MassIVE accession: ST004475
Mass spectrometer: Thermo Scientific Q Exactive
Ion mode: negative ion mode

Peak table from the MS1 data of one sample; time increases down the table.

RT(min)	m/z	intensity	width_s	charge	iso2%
5.70	181.917	4.2e4	7	-	-
5.70	170.082	2.8e4	5	-	-
5.71	281.108	1.9e5	4	-	-
5.71	95.025	8.2e4	11	-	-
5.71	179.918	8.1e4	8	-	-
5.71	243.010	6.4e4	10	-	-
5.71	168.030	3.3e4	5	-	-
5.71	242.176	3.2e4	8	-	-
5.71	137.072	3.0e4	8	-	-
5.71	474.883	3.0e4	4	-	-
5.71	105.046	2.7e4	4	-	-
5.72	114.936	2.2e5	6	-	-
5.72	126.056	1.4e5	8	-	-
5.72	314.946	9.5e4	10	-	-
5.72	239.060	6.3e4	12	-	-
5.72	94.972	6.1e4	10	-	-
5.72	215.838	6.0e4	4	-	-
5.72	376.906	4.8e4	5	-	-
5.72	253.086	4.6e4	7	-	-
5.72	90.028	4.0e4	13	-	-
5.72	251.097	2.9e4	4	-	-
5.72	76.012	2.8e4	8	-	-
5.73	148.907	1.4e5	4	-	-
5.73	165.038	9.5e4	5	-	-
5.73	82.030	5.5e4	10	-	-
5.73	120.035	5.3e4	9	-	-
5.74	171.958	2.7e5	5	-	-
5.74	162.940	2.7e5	4	-	-
5.74	174.992	1.6e5	9	-	-
5.74	224.803	7.0e4	2	-	-
5.74	160.949	4.4e4	3	-	-
5.74	161.944	3.9e4	3	-	-
5.74	77.015	3.1e4	10	-	-
5.74	139.040	2.9e4	9	-	-
5.75	145.050	2.8e5	4	-	-
5.75	155.874	2.6e5	4	-	-
5.75	117.019	2.3e5	3	-	-
5.75	195.051	1.8e5	3	-	-
5.75	74.024	1.7e5	6	-	-
5.75	119.976	1.5e5	3	-	-
5.75	182.922	1.3e5	3	-	-
5.75	88.040	1.1e5	9	-	-
5.75	173.956	1.1e5	5	-	-
5.75	172.958	1.0e5	5	-	-
5.75	136.862	9.9e4	3	-	-
5.75	159.066	9.9e4	8	-	-
5.75	137.025	9.6e4	11	-	-
5.75	135.030	9.4e4	2	-	-
5.75	159.887	9.4e4	2	-	-
5.75	157.872	8.3e4	4	-	-
5.75	72.009	5.9e4	4	-	-
5.75	213.015	5.8e4	8	-	-
5.75	131.035	5.6e4	4	-	-
5.75	165.040	5.4e4	9	-	-
5.75	154.947	5.1e4	4	-	-
5.75	245.043	5.1e4	9	-	-
5.75	184.919	5.1e4	2	-	-
5.75	99.926	4.9e4	3	-	-
5.75	173.045	4.8e4	3	-	-
5.75	166.015	3.9e4	8	-	-
5.75	187.061	3.7e4	5	-	-
5.75	129.019	3.0e4	4	-	-
5.75	303.233	2.8e4	6	-	-
5.76	158.939	3.3e5	5	-	-
5.76	116.929	2.7e5	4	-	-
5.76	104.021	2.5e5	5	-	-
5.76	160.935	1.5e5	2	-	-
5.76	116.935	1.1e5	8	-	-
5.76	128.035	1.1e5	9	-	-
5.76	135.971	8.9e4	4	-	-
5.76	156.001	8.8e4	9	-	-
5.76	251.071	7.1e4	8	-	-
5.76	360.932	6.3e4	2	-	-
5.76	93.035	6.2e4	10	-	-
5.76	159.939	5.5e4	4	-	-
5.76	164.042	5.1e4	5	-	-
5.76	139.015	3.4e4	4	-	-
5.76	169.051	3.1e4	8	-	-
5.77	203.028	1.8e5	2	-	-
5.77	156.912	1.6e5	6	-	-
5.77	72.993	4.7e4	10	-	-
5.77	163.024	3.3e4	9	-	-
5.78	113.061	2.7e5	2	-	-
5.78	459.327	2.3e5	3	-	-
5.78	265.075	2.2e5	2	-	-
5.78	239.997	1.2e5	2	-	-
5.78	305.160	1.0e5	2	-	-
5.78	333.155	9.4e4	2	-	-
5.78	180.038	8.4e4	2	-	-
5.78	519.347	8.3e4	3	-	-
5.78	375.203	7.9e4	2	-	-
5.78	220.996	7.1e4	10	-	-
5.78	97.029	6.7e4	13	-	-
5.78	120.017	5.6e4	3	-	-
5.78	121.014	5.3e4	3	-	-
5.79	307.998	2.2e5	2	-	-
5.79	328.984	1.3e5	2	-	-
5.79	137.991	1.2e5	3	-	-
5.79	130.061	1.2e5	14	-	-
5.79	157.123	1.1e5	13	-	-
5.79	180.957	1.1e5	2	-	-
5.79	171.027	9.7e4	3	-	-
5.80	813.015	2.9e5	3	-	-
5.80	264.016	1.6e5	3	-	-
5.80	697.998	1.6e5	2	-	-
5.80	780.001	1.4e5	4	-	-
5.80	155.032	1.2e5	4	-	-
5.81	604.014	2.9e5	14	-	-
5.81	768.522	2.7e5	3	-	-
5.81	932.528	2.4e5	2	-	-
5.81	645.517	2.4e5	4	-	-
5.81	97.026	6.4e4	11	-	-
5.81	82.003	2.0e5	3	-	-
5.82	839.546	1.8e5	8	-	-
5.83	550.613	2.8e5	9	-	-
5.83	891.526	2.5e5	4	-	-
5.83	280.978	2.2e5	3	-	-
5.83	701.023	2.2e5	4	-	-
5.83	632.520	2.0e5	7	-	-
5.83	714.421	8.8e4	6	-	-
5.83	142.075	6.6e4	11	-	-
5.84	124.002	2.9e5	8	-	-
5.84	633.544	2.2e5	7	-	-
5.84	157.012	2.0e5	7	-	-
5.85	727.521	3.2e5	8	-	-
5.85	468.709	2.9e5	7	-	-
5.85	686.519	2.3e5	3	-	-
5.85	810.023	9.9e4	6	-	-
5.85	715.650	9.9e4	8	-	-
5.85	374.014	8.8e4	5	-	-
5.85	224.130	8.3e4	16	-	-
5.86	550.624	1.6e5	5	-	-
5.86	82.002	1.2e5	7	-	-
5.86	85.595	5.6e4	10	-	-
5.87	921.047	3.3e5	5	-	-
5.87	973.027	2.5e5	8	-	-
5.87	809.523	2.3e5	11	-	-
5.87	822.006	2.0e5	12	-	-
5.87	691.187	2.0e5	8	-	-
5.87	364.979	1.5e5	4	-	-
5.87	305.853	1.5e5	10	-	-
5.87	577.549	7.7e4	11	-	-
5.88	897.499	3.2e5	14	-	-
5.88	850.525	2.6e5	6	2	-
5.88	444.985	2.2e5	7	-	-
5.88	226.027	2.0e5	10	-	-
5.88	798.545	2.0e5	3	-	-
5.88	198.975	1.8e5	7	-	-
5.88	387.783	9.6e4	8	-	-
5.88	92.975	6.7e4	4	-	-
5.89	362.982	2.3e5	6	-	-
5.89	140.009	1.9e5	7	-	-
5.90	72.072	5.1e4	5	-	-
5.91	769.023	1.4e5	10	-	-
5.91	305.101	7.6e4	10	-	-
5.92	203.032	2.5e5	16	-	-
5.92	604.515	7.1e4	7	-	-
5.93	210.000	2.8e5	4	-	-
5.93	973.529	2.7e5	9	-	-
5.93	82.003	2.6e5	4	-	-
5.93	125.993	5.7e4	6	-	-
5.94	553.011	2.0e5	8	-	-
5.94	510.025	1.6e5	3	-	-
5.94	305.077	1.2e5	6	-	-
5.94	728.020	6.6e4	7	-	-
5.95	526.987	5.8e4	5	-	-
5.96	610.069	2.3e5	4	-	-
5.96	141.045	2.1e5	7	-	-
5.96	82.003	1.9e5	2	-	-
5.96	141.048	1.9e5	3	-	-
5.96	128.005	1.4e5	19	-	-
5.96	692.073	1.4e5	6	-	-
5.96	130.060	8.1e4	7	-	-
5.96	687.020	7.5e4	5	-	-
5.96	447.035	2.0e5	6	-	-
5.96	74.024	1.2e5	3	-	-
5.97	118.970	3.3e5	16	-	-
5.97	591.024	2.4e5	8	-	-
5.97	472.003	2.2e5	3	-	-
5.97	780.000	1.9e5	7	-	-
5.97	657.498	1.6e5	4	-	-
5.97	197.043	1.3e5	19	-	-
5.97	810.024	1.3e5	2	-	-
5.98	740.002	1.8e5	12	-	-
5.98	533.991	1.2e5	7	-	-
5.98	116.929	1.1e5	3	-	-
5.98	447.067	5.4e4	3	-	-
5.99	635.015	1.2e5	3	-	-
5.99	305.856	1.1e5	7	-	-
5.99	365.064	1.1e5	6	-	-
5.99	97.027	6.3e4	9	-	-
6.00	116.072	2.9e5	94	-	-
6.00	201.057	2.8e5	11	-	-
6.00	545.015	1.6e5	7	-	-
6.00	627.018	1.3e5	3	-	-
6.00	130.060	1.2e5	3	-	-
6.00	493.994	1.1e5	5	-	-
6.00	411.991	5.3e4	8	-	-
6.01	862.003	1.8e5	10	-	-
6.01	143.071	1.8e5	5	-	-
6.01	821.503	1.1e5	3	-	-
6.02	528.066	3.1e5	12	-	-
6.02	283.029	2.8e5	19	-	-
6.02	140.910	2.7e5	5	-	-
6.02	615.995	2.0e5	9	-	-
6.02	739.501	1.3e5	5	-	-
6.02	321.155	1.2e5	2	-	-
6.02	390.294	1.2e5	3	-	-
6.02	171.027	1.1e5	8	-	-
6.02	141.065	9.7e4	8	-	-
6.02	709.022	7.7e4	8	-	-
6.03	459.327	3.1e5	12	-	-
6.03	141.966	3.0e5	9	-	-
6.03	417.322	2.7e5	82	-	-
6.03	346.019	2.4e5	16	-	-
6.03	697.998	2.1e5	6	2	-
6.03	468.707	1.3e5	5	-	-
6.03	141.052	1.3e5	5	-	-
6.03	140.799	9.0e4	3	-	-
6.03	791.981	7.8e4	10	-	-
6.03	873.984	4.5e4	7	-	-
6.04	140.994	2.7e5	2	-	-
6.04	305.197	2.4e5	8	-	-
6.04	199.009	1.1e5	11	-	-
6.04	844.963	9.5e4	5	-	-
6.04	489.270	4.9e4	7	-	-
6.04	926.965	4.5e4	9	-	-
6.04	553.988	3.5e4	4	-	-
6.05	130.060	1.5e5	3	-	-
6.05	97.066	1.3e5	7	-	-
6.05	140.970	1.2e5	5	-	-
6.05	780.501	8.0e4	5	-	-
6.05	141.196	6.9e4	5	-	-
6.06	142.075	2.7e5	8	-	-
6.06	365.032	2.3e5	13	-	-
6.06	137.991	1.6e5	19	-	-
6.06	273.053	1.2e5	9	-	-
6.06	141.055	9.9e4	11	-	-
6.06	750.979	9.7e4	3	-	-
6.06	668.977	9.3e4	4	-	-
6.06	71.013	3.1e4	3	-	-
6.07	328.984	1.8e5	24	-	-
6.07	264.016	1.1e5	4	-	-
6.07	140.857	1.1e5	8	-	-
6.07	832.982	1.1e5	3	-	-
6.07	140.009	1.0e5	6	-	-
6.07	120.020	8.9e4	7	-	-
6.07	233.155	8.5e4	3	-	-
6.07	532.983	8.5e4	3	-	-
6.07	156.998	7.8e4	6	-	-
6.07	300.009	6.5e4	9	-	-
6.08	141.001	3.1e5	6	-	-
6.08	265.075	2.4e5	10	-	-
6.08	469.357	1.3e5	4	-	-
6.08	447.067	8.7e4	6	-	-
6.08	220.991	3.8e4	5	-	-
6.09	251.071	2.4e5	10	-	-
6.09	387.267	1.7e5	4	-	-
6.09	180.957	1.2e5	9	-	-
6.09	614.986	8.6e4	5	-	-
6.09	566.043	8.5e4	5	-	-
6.09	140.957	7.3e4	5	-	-
6.09	141.060	6.7e4	7	-	-
6.09	648.046	6.6e4	5	-	-
6.09	92.034	5.6e4	29	-	-
6.10	140.993	2.1e5	3	-	-
6.10	141.048	9.8e4	5	-	-
6.10	479.286	5.4e4	8	-	-
6.10	139.040	4.1e4	26	-	-
6.11	141.042	2.6e5	3	-	-
6.11	484.040	1.5e5	5	-	-
6.11	352.213	9.3e4	5	-	-
6.11	519.347	8.8e4	9	-	-
6.11	495.281	8.7e4	7	-	-
6.11	627.975	7.7e4	5	-	-
6.11	211.059	6.0e4	5	-	-
6.11	139.020	5.8e4	5	-	-
6.11	195.103	5.8e4	6	-	-
6.11	307.998	2.9e5	10	-	-
6.11	402.037	2.4e5	5	-	-
6.11	320.034	2.4e5	5	-	-
6.11	421.244	1.9e5	5	-	-
6.11	305.160	1.5e5	9	-	-
6.11	241.108	1.1e5	5	-	-
6.11	321.155	1.0e5	5	-	-
6.11	460.330	9.6e4	5	-	-
6.11	121.014	8.8e4	4	-	-
6.11	346.260	8.7e4	4	-	-
6.11	393.213	8.6e4	5	-	-
6.11	197.049	8.5e4	3	-	-
6.11	347.171	7.8e4	6	-	-
6.11	405.213	7.6e4	4	-	-
6.11	331.176	7.4e4	5	-	-
6.11	377.182	7.3e4	3	-	-
6.11	453.234	7.1e4	5	-	-
6.11	463.255	6.3e4	4	-	-
6.11	235.974	6.3e4	25	-	-
6.11	177.092	6.1e4	5	-	-
6.11	194.988	6.1e4	6	-	-
6.11	140.839	5.8e4	7	-	-
6.11	491.286	5.3e4	6	-	-
6.11	403.197	5.1e4	5	-	-
6.11	435.260	5.0e4	5	-	-
6.11	110.036	4.9e4	30	-	-
6.12	379.197	2.4e5	6	1	-
6.12	97.066	2.3e5	5	-	-
6.12	99.045	1.8e5	8	-	-
6.12	333.155	1.7e5	4	-	-
6.12	317.160	1.6e5	4	-	-
6.12	361.187	1.3e5	7	-	-
6.12	246.042	1.3e5	3	-	-
6.12	259.091	1.3e5	2	-	-
6.12	120.017	1.2e5	10	-	-
6.12	163.024	1.2e5	7	-	-
6.12	238.031	1.2e5	5	-	-
6.12	433.244	1.2e5	5	-	-
6.12	477.270	1.0e5	6	-	-
6.12	165.028	9.5e4	6	-	-
6.12	275.150	8.6e4	5	-	-
6.12	449.239	7.8e4	5	-	-
6.12	511.276	7.7e4	3	-	-
6.12	535.312	7.5e4	3	-	-
6.12	435.223	7.5e4	3	-	-
6.12	180.038	6.9e4	5	-	-
6.12	554.006	6.9e4	2	-	-
6.12	379.234	6.5e4	4	-	-
6.12	345.192	6.4e4	5	-	-
6.12	124.052	6.4e4	46	-	-
6.12	387.202	6.0e4	8	-	-
6.12	316.979	5.9e4	11	-	-
6.12	493.265	5.7e4	4	-	-
6.12	349.187	5.1e4	3	-	-
6.12	337.187	5.0e4	5	-	-
6.12	235.121	4.4e4	3	-	-
6.12	507.280	4.4e4	7	-	-
6.12	345.156	4.3e4	5	-	-
6.12	551.307	4.2e4	5	-	-
6.12	421.208	4.0e4	4	-	-
6.12	134.036	3.3e4	6	-	-
6.13	437.239	2.2e5	5	-	-
6.13	164.039	1.9e5	12	-	-
6.13	419.229	1.4e5	6	-	-
6.13	391.197	1.3e5	4	-	-
6.13	375.202	1.3e5	5	-	-
6.13	111.045	9.6e4	9	-	-
6.13	137.061	8.9e4	9	-	-
6.13	395.192	8.4e4	3	-	-
6.13	168.066	8.2e4	10	-	-
6.13	335.171	7.7e4	4	-	-
6.13	301.166	7.6e4	3	-	-
6.13	244.130	6.9e4	3	-	-
6.13	377.218	6.8e4	5	-	-
6.13	319.176	6.5e4	3	-	-
6.13	150.056	6.0e4	10	-	-
6.13	315.145	5.8e4	5	-	-
6.13	249.016	5.4e4	2	-	-
6.13	321.192	5.4e4	6	-	-
6.13	403.264	5.3e4	6	-	-
6.13	291.145	5.1e4	6	-	-
6.13	680.957	5.1e4	6	-	-
6.13	153.092	5.1e4	5	-	-
6.13	545.972	5.0e4	5	-	-
6.13	217.108	4.8e4	6	-	-
6.13	109.030	4.7e4	9	-	-
6.13	445.244	4.6e4	5	-	-
6.13	419.265	4.5e4	4	-	-
6.13	389.218	4.3e4	6	-	-
6.13	195.077	3.5e4	10	-	-
6.14	159.002	2.5e5	5	-	-
6.14	325.184	2.0e5	4	1	22
6.14	311.169	2.0e5	6	1	-
6.14	363.202	1.8e5	9	1	-
6.14	297.153	1.1e5	8	-	-
6.14	277.129	1.1e5	3	-	-
6.14	299.150	1.0e5	8	-	-
6.14	273.134	1.0e5	5	-	-
6.14	215.051	9.8e4	10	-	-
6.14	403.233	8.5e4	5	-	-
6.14	95.050	8.4e4	6	-	-
6.14	357.192	7.8e4	6	-	-
6.14	450.980	7.7e4	10	-	-
6.14	373.187	6.6e4	9	-	-
6.14	361.223	6.6e4	3	-	-
6.14	451.255	5.7e4	5	-	-
6.14	359.207	5.6e4	3	-	-
6.14	139.077	5.5e4	5	-	-
6.14	231.087	5.4e4	3	-	-
6.14	196.011	4.9e4	3	-	-
6.14	289.129	4.8e4	6	-	-
6.14	233.103	4.7e4	3	-	-
6.14	127.077	4.6e4	5	-	-
6.14	475.254	4.5e4	7	-	-
6.14	331.140	4.3e4	6	-	-
6.14	235.181	4.1e4	2	-	-
6.14	519.317	4.1e4	3	-	-
6.14	303.181	3.7e4	7	-	-
6.14	283.155	3.6e4	5	-	-
6.14	473.275	3.3e4	5	-	-
6.14	125.993	3.2e4	3	-	-
6.14	109.066	3.0e4	6	-	-
